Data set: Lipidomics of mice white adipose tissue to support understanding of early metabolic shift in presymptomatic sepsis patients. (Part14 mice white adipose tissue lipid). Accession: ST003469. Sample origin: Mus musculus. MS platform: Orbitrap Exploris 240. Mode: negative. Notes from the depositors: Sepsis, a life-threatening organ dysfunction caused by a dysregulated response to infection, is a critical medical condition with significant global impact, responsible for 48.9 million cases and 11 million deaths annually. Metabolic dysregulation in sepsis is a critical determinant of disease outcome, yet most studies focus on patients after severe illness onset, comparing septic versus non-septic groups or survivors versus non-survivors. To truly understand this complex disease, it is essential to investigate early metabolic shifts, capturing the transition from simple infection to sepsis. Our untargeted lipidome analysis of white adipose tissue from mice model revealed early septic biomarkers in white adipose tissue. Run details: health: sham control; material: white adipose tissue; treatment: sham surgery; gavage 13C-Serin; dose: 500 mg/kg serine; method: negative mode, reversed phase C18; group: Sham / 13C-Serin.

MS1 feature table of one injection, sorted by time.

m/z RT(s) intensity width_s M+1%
362.941 1262 1.3e6 7 18
520.910 1262 1.3e6 6 8
384.935 1262 1.2e6 8 10
226.966 1262 1.0e6 9 13
294.953 1262 8.6e5 8 -
582.880 1262 6.0e5 6 -
724.872 1262 5.8e5 5 12
604.871 1262 4.6e5 5 -
446.905 1262 4.3e5 9 -
718.854 1262 4.0e5 7 22
650.867 1262 3.9e5 7 16
566.903 1262 3.7e5 7 23
536.884 1262 3.7e5 5 -
702.877 1262 2.9e5 6 24
808.834 1262 2.9e5 5 37
740.846 1262 2.9e5 5 -
468.896 1262 2.6e5 6 -
854.829 1262 2.5e5 5 33
876.821 1262 2.3e5 5 -
378.918 1263 6.8e5 11 -
514.893 1263 5.0e5 8 -
310.931 1265 3.9e5 15 -
249.978 1267 1.2e6 4 7
352.853 1267 3.6e5 3 -
420.841 1267 2.9e5 9 -
205.988 1267 2.1e5 3 -
508.876 1272 2.4e5 22 -
249.978 1276 1.7e6 3 6
235.926 1276 1.4e6 3 5
239.949 1276 1.0e6 3 5
225.897 1276 1.0e6 3 -
227.894 1276 3.6e5 3 -
352.853 1276 3.4e5 4 -
205.988 1276 2.9e5 3 -
469.781 1276 2.1e5 4 -
352.853 1282 3.8e5 3 -
320.886 1282 3.4e5 3 -
469.781 1290 2.2e5 5 -
